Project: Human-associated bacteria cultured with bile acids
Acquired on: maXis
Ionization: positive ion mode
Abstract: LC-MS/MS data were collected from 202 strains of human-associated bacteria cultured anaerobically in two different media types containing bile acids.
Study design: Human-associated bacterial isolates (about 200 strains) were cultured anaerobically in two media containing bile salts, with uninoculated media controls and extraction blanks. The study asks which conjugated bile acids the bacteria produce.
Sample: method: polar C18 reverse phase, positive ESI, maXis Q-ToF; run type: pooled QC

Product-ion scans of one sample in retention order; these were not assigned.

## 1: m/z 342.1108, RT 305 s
#1 {242.0158, 5}
#2 {242.1051, 10}
#3 {258.0685, 5}
#4 {265.2511, 8}
#5 {268.0887, 100}
#6 {269.0926, 16}
#7 {270.0916, 7}
#8 {286.0999, 8}
#9 {287.0989, 7}
#10 {291.0891, 6}
#11 {298.0716, 5}
#12 {305.0759, 8}
#13 {314.0797, 27}
#14 {319.0951, 8}
#15 {328.0929, 60}
#16 {333.1060, 20}
#17 {333.8159, 5}
#18 {334.0557, 6}
#19 {334.0887, 11}
#20 {339.1116, 8}
#21 {340.1248, 7}
#22 {342.1089, 56}

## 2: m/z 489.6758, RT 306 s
#1 {268.0877, 9}
#2 {314.0785, 12}
#3 {319.0899, 8}
#4 {328.0951, 31}
#5 {329.0976, 4}
#6 {333.1060, 38}
#7 {334.1081, 4}
#8 {342.1110, 100}
#9 {343.1141, 11}
#10 {489.6754, 12}

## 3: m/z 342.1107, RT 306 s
#1 {163.1380, 3}
#2 {212.0901, 4}
#3 {258.0742, 5}
#4 {260.0265, 4}
#5 {268.0876, 100}
#6 {269.0898, 22}
#7 {275.0492, 4}
#8 {276.0864, 6}
#9 {294.0957, 4}
#10 {298.0647, 3}
#11 {313.1227, 5}
#12 {314.0808, 34}
#13 {315.0829, 4}
#14 {319.0908, 11}
#15 {319.2897, 4}
#16 {328.0958, 47}
#17 {332.0162, 4}
#18 {333.1075, 17}
#19 {334.0880, 4}
#20 {334.9977, 3}
#21 {340.1299, 6}
#22 {342.1096, 54}

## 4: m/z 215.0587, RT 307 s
#1 {82.9608, 26}
#2 {84.9403, 14}
#3 {84.9761, 82}
#4 {97.9728, 26}
#5 {102.9898, 64}
#6 {120.9975, 12}
#7 {131.8925, 18}
#8 {156.0670, 41}
#9 {158.0400, 13}
#10 {160.0962, 12}
#11 {166.8481, 15}
#12 {168.0733, 12}
#13 {184.0973, 85}
#14 {185.0966, 18}
#15 {187.1149, 17}
#16 {188.0943, 13}
#17 {190.0332, 49}
#18 {196.1036, 17}
#19 {204.0501, 31}
#20 {212.0935, 100}
#21 {213.0963, 33}

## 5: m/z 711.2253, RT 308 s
#1 {336.1135, 15}
#2 {398.0866, 64}
#3 {399.0892, 14}
#4 {400.0943, 4}
#5 {416.0971, 100}
#6 {417.0987, 27}
#7 {418.1047, 5}

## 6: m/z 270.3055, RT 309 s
#1 {184.0990, 75}
#2 {185.1018, 10}
#3 {186.2085, 11}
#4 {212.0952, 55}
#5 {213.0991, 13}
#6 {268.0869, 100}
#7 {270.3054, 46}

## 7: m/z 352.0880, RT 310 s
#1 {212.0958, 6}
#2 {240.0596, 5}
#3 {258.0682, 3}
#4 {268.0874, 100}
#5 {269.0905, 15}
#6 {276.0804, 5}
#7 {280.0528, 7}
#8 {286.0989, 9}
#9 {294.0946, 4}
#10 {298.0666, 8}
#11 {299.0693, 4}
#12 {305.0736, 8}
#13 {314.0773, 25}
#14 {316.0772, 13}
#15 {319.0911, 13}
#16 {328.0934, 24}
#17 {333.1046, 10}
#18 {334.0904, 21}
#19 {335.0905, 6}
#20 {342.0557, 5}
#21 {342.1092, 21}

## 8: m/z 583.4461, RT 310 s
#1 {194.9186, 7}
#2 {270.2735, 5}
#3 {270.3065, 100}
#4 {271.3069, 20}
#5 {272.3171, 7}
#6 {275.2766, 7}
#7 {301.0691, 8}
#8 {309.0714, 6}
#9 {336.1126, 36}
#10 {336.9003, 6}
#11 {336.9497, 6}
#12 {337.1183, 15}
#13 {338.1154, 11}
#14 {352.8543, 6}
#15 {377.9154, 6}
#16 {399.0945, 6}
#17 {416.1067, 7}
#18 {450.9766, 7}
#19 {452.1289, 6}
#20 {477.9701, 6}
#21 {512.9783, 6}
#22 {552.0311, 5}

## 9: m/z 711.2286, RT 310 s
#1 {336.1137, 17}
#2 {337.1167, 3}
#3 {370.0554, 4}
#4 {398.0868, 78}
#5 {399.0892, 11}
#6 {416.0970, 100}
#7 {417.1000, 20}
#8 {418.1055, 4}
#9 {711.2191, 3}

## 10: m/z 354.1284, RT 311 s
#1 {212.0947, 6}
#2 {240.0597, 5}
#3 {258.0708, 6}
#4 {268.0875, 100}
#5 {269.0905, 22}
#6 {276.0822, 11}
#7 {280.0565, 9}
#8 {286.0975, 5}
#9 {294.0931, 5}
#10 {298.0673, 8}
#11 {305.0722, 8}
#12 {314.0774, 28}
#13 {316.0791, 17}
#14 {317.0813, 4}
#15 {319.0879, 10}
#16 {328.0944, 27}
#17 {333.1057, 7}
#18 {334.0901, 22}
#19 {335.0942, 3}
#20 {342.0576, 3}
#21 {342.1107, 20}

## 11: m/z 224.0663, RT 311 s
#1 {79.0329, 16}
#2 {84.9416, 18}
#3 {84.9775, 26}
#4 {90.9281, 14}
#5 {90.9550, 21}
#6 {95.9989, 19}
#7 {113.9464, 31}
#8 {116.9539, 23}
#9 {121.0521, 16}
#10 {131.9592, 36}
#11 {132.9568, 12}
#12 {136.0643, 20}
#13 {148.9464, 15}
#14 {157.0700, 17}
#15 {167.9324, 18}
#16 {184.0998, 100}
#17 {194.1497, 10}
#18 {199.0381, 8}
#19 {206.0553, 13}
#20 {208.9863, 20}
#21 {212.0990, 15}
#22 {213.1007, 15}

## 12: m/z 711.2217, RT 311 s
#1 {336.1142, 20}
#2 {337.1187, 4}
#3 {346.0889, 4}
#4 {370.0591, 3}
#5 {388.0694, 5}
#6 {398.0855, 72}
#7 {399.0868, 14}
#8 {416.0978, 100}
#9 {417.1001, 22}
#10 {418.0995, 6}
#11 {420.0857, 4}

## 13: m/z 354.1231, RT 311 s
#1 {212.0958, 5}
#2 {240.0603, 5}
#3 {258.0707, 3}
#4 {268.0873, 100}
#5 {269.0910, 15}
#6 {276.0825, 5}
#7 {280.0555, 8}
#8 {286.1001, 5}
#9 {294.0925, 6}
#10 {298.0673, 11}
#11 {305.0735, 9}
#12 {314.0783, 26}
#13 {315.0810, 3}
#14 {316.0779, 15}
#15 {319.0878, 9}
#16 {324.0508, 3}
#17 {328.0929, 37}
#18 {333.1063, 12}
#19 {334.0892, 16}
#20 {335.0941, 4}
#21 {342.1096, 22}

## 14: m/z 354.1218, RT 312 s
#1 {212.0954, 6}
#2 {240.0586, 5}
#3 {258.0725, 6}
#4 {268.0880, 100}
#5 {269.0912, 17}
#6 {276.0802, 6}
#7 {280.0559, 9}
#8 {294.0943, 5}
#9 {298.0681, 9}
#10 {305.0728, 4}
#11 {314.0789, 22}
#12 {315.0822, 3}
#13 {316.0778, 13}
#14 {319.0904, 8}
#15 {328.0940, 24}
#16 {333.1028, 7}
#17 {334.0901, 20}
#18 {342.1105, 19}

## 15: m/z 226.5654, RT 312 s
#1 {84.9759, 31}
#2 {86.0783, 38}
#3 {90.9575, 26}
#4 {97.9495, 29}
#5 {97.9716, 29}
#6 {100.9772, 32}
#7 {102.9916, 81}
#8 {112.9459, 31}
#9 {113.9445, 50}
#10 {115.0456, 32}
#11 {115.9439, 28}
#12 {116.9557, 66}
#13 {118.0723, 29}
#14 {121.0839, 32}
#15 {131.9544, 28}
#16 {160.9808, 35}
#17 {172.0213, 40}
#18 {200.0263, 29}
#19 {204.0467, 43}
#20 {204.9843, 31}
#21 {212.0951, 100}
#22 {213.1001, 57}

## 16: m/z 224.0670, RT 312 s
#1 {82.9614, 14}
#2 {101.9333, 22}
#3 {107.0289, 16}
#4 {109.0762, 9}
#5 {111.9527, 16}
#6 {113.9446, 9}
#7 {116.9555, 11}
#8 {117.0504, 10}
#9 {121.0027, 13}
#10 {125.9696, 10}
#11 {127.0365, 11}
#12 {128.9409, 14}
#13 {131.9581, 11}
#14 {140.9058, 17}
#15 {141.9010, 11}
#16 {177.9456, 17}
#17 {184.1023, 41}
#18 {203.1290, 12}
#19 {207.0193, 14}
#20 {212.0954, 100}

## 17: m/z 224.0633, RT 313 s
#1 {84.0382, 15}
#2 {84.9376, 23}
#3 {88.0530, 21}
#4 {102.9902, 19}
#5 {109.0571, 21}
#6 {111.9667, 22}
#7 {121.0083, 21}
#8 {131.9572, 23}
#9 {135.0751, 28}
#10 {137.1012, 29}
#11 {154.1437, 21}
#12 {156.9594, 19}
#13 {168.8928, 14}
#14 {178.1073, 23}
#15 {178.9171, 25}
#16 {181.0317, 41}
#17 {184.0945, 37}
#18 {188.9074, 16}
#19 {196.1000, 35}
#20 {203.1050, 13}
#21 {209.0281, 24}
#22 {212.0922, 100}

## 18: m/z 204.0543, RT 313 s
#1 {82.9590, 13}
#2 {83.9652, 16}
#3 {84.9750, 10}
#4 {102.9883, 47}
#5 {149.0662, 15}
#6 {156.0680, 12}
#7 {160.0790, 18}
#8 {162.0865, 13}
#9 {165.0966, 16}
#10 {173.9540, 20}
#11 {184.0972, 100}
#12 {185.0979, 22}
#13 {200.0923, 16}

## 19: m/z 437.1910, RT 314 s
#1 {232.7902, 18}
#2 {233.9084, 14}
#3 {250.9267, 12}
#4 {256.0597, 13}
#5 {268.0918, 18}
#6 {276.0757, 16}
#7 {282.0513, 11}
#8 {298.0628, 16}
#9 {316.0778, 32}
#10 {317.0753, 16}
#11 {334.0942, 44}
#12 {336.1121, 83}
#13 {346.1004, 11}
#14 {370.0552, 12}
#15 {388.0634, 24}
#16 {397.0133, 11}
#17 {398.0920, 24}
#18 {416.0938, 96}
#19 {416.5006, 16}
#20 {417.0989, 14}
#21 {432.2643, 11}
#22 {437.1940, 100}

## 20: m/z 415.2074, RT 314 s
#1 {107.0673, 20}
#2 {119.0670, 100}
#3 {120.0716, 9}
#4 {135.0481, 17}
#5 {153.0421, 12}
#6 {155.0048, 10}
#7 {198.9266, 10}
#8 {204.9933, 10}
#9 {216.8974, 10}
#10 {222.9316, 12}
#11 {222.9758, 9}
#12 {230.0101, 9}
#13 {266.8482, 12}
#14 {268.0970, 10}
#15 {294.0962, 9}
#16 {298.0648, 19}
#17 {320.0287, 13}
#18 {328.0880, 10}
#19 {334.0876, 14}
#20 {337.1119, 10}
#21 {342.9816, 13}
#22 {369.0736, 9}

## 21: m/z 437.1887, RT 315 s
#1 {105.0584, 9}
#2 {114.0400, 9}
#3 {128.9401, 7}
#4 {172.9460, 8}
#5 {268.0899, 8}
#6 {276.0785, 9}
#7 {280.0564, 11}
#8 {294.0892, 20}
#9 {298.0640, 9}
#10 {312.8626, 8}
#11 {333.7987, 11}
#12 {334.0833, 14}
#13 {336.1102, 24}
#14 {337.1195, 20}
#15 {351.0456, 10}
#16 {360.0695, 9}
#17 {388.0604, 32}
#18 {392.9749, 9}
#19 {398.0864, 55}
#20 {416.0937, 53}
#21 {417.1073, 19}
#22 {437.1868, 100}

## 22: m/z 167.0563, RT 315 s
#1 {84.9405, 100}
#2 {84.9761, 7}
#3 {94.9236, 5}
#4 {95.0272, 6}
#5 {103.0378, 5}
#6 {120.0650, 22}
#7 {120.9679, 7}
#8 {121.0109, 13}
#9 {123.0732, 7}
#10 {124.0692, 6}
#11 {137.0384, 9}
#12 {140.9334, 9}
#13 {148.0728, 9}
#14 {149.0522, 7}
#15 {160.9994, 7}

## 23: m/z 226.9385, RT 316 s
#1 {84.9409, 61}
#2 {90.9586, 62}
#3 {97.9755, 31}
#4 {101.9343, 25}
#5 {109.0846, 32}
#6 {118.9445, 26}
#7 {119.0677, 41}
#8 {124.0679, 18}
#9 {124.0951, 27}
#10 {129.9531, 25}
#11 {155.0259, 25}
#12 {178.9646, 25}
#13 {181.0673, 22}
#14 {184.1001, 52}
#15 {185.0994, 32}
#16 {201.8522, 32}
#17 {209.0278, 23}
#18 {211.1113, 28}
#19 {212.0949, 100}
#20 {218.8453, 32}
#21 {223.0349, 38}

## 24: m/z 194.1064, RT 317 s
#1 {95.0275, 4}
#2 {98.0424, 5}
#3 {107.0310, 21}
#4 {108.0331, 11}
#5 {121.0101, 5}
#6 {124.9759, 6}
#7 {134.0541, 11}
#8 {135.0274, 100}
#9 {136.0345, 12}
#10 {149.0937, 5}
#11 {152.0125, 8}
#12 {153.0492, 4}
#13 {168.0591, 6}
#14 {178.8945, 5}
#15 {184.0923, 5}
#16 {187.1148, 8}

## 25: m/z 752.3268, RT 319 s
#1 {336.1133, 100}
#2 {337.1184, 18}
#3 {338.1242, 7}
#4 {437.1884, 19}
#5 {438.1910, 5}

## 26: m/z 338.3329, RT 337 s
#1 {81.0498, 25}
#2 {83.0644, 38}
#3 {85.0823, 10}
#4 {86.0393, 24}
#5 {95.0675, 20}
#6 {97.0450, 16}
#7 {97.0860, 11}
#8 {100.0602, 20}
#9 {110.0513, 11}
#10 {111.0617, 17}
#11 {111.0988, 12}
#12 {125.0791, 32}
#13 {125.1129, 11}
#14 {128.0913, 18}
#15 {135.0992, 29}
#16 {142.1035, 18}
#17 {149.1198, 11}
#18 {216.0411, 12}
#19 {282.2737, 12}
#20 {303.3056, 12}
#21 {336.1113, 100}
#22 {338.3318, 33}

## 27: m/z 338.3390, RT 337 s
#1 {83.0660, 87}
#2 {84.9445, 9}
#3 {95.0650, 28}
#4 {97.0462, 26}
#5 {97.0831, 22}
#6 {98.0511, 9}
#7 {107.0659, 28}
#8 {109.0807, 18}
#9 {122.0857, 12}
#10 {124.0582, 11}
#11 {125.0780, 17}
#12 {135.0972, 22}
#13 {149.1250, 16}
#14 {167.1307, 11}
#15 {200.9419, 9}
#16 {212.8604, 9}
#17 {219.2050, 15}
#18 {257.0143, 9}
#19 {296.3222, 11}
#20 {303.2916, 13}
#21 {321.3132, 9}
#22 {336.1141, 100}

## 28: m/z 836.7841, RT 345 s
#1 {86.0825, 12}
#2 {90.9571, 77}
#3 {91.9598, 16}
#4 {128.9370, 25}
#5 {157.0667, 13}
#6 {158.9504, 69}
#7 {174.9411, 16}
#8 {184.9120, 15}
#9 {216.9156, 22}
#10 {226.9398, 100}
#11 {262.9138, 16}
#12 {288.9189, 27}
#13 {304.9271, 17}
#14 {322.9446, 12}
#15 {362.8660, 17}
#16 {366.8705, 15}
#17 {368.8975, 16}
#18 {396.8756, 15}
#19 {430.8598, 19}
#20 {446.8567, 16}
#21 {494.8235, 13}
#22 {545.3813, 14}

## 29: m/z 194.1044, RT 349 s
#1 {91.0104, 6}
#2 {99.0470, 4}
#3 {106.0098, 14}
#4 {107.0315, 81}
#5 {108.0364, 14}
#6 {113.9205, 7}
#7 {123.9506, 9}
#8 {135.0272, 100}
#9 {135.0766, 9}
#10 {136.0328, 18}
#11 {142.9358, 6}
#12 {169.1160, 7}
#13 {170.0363, 8}
#14 {170.9942, 6}
#15 {194.1053, 15}

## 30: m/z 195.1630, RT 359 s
#1 {97.0453, 9}
#2 {107.0323, 100}
#3 {108.0334, 17}
#4 {109.0641, 9}
#5 {127.9871, 8}
#6 {135.0264, 92}
#7 {136.0325, 10}
#8 {139.0953, 8}
#9 {152.9837, 7}
#10 {156.0678, 13}
#11 {169.9979, 7}
#12 {174.8828, 7}
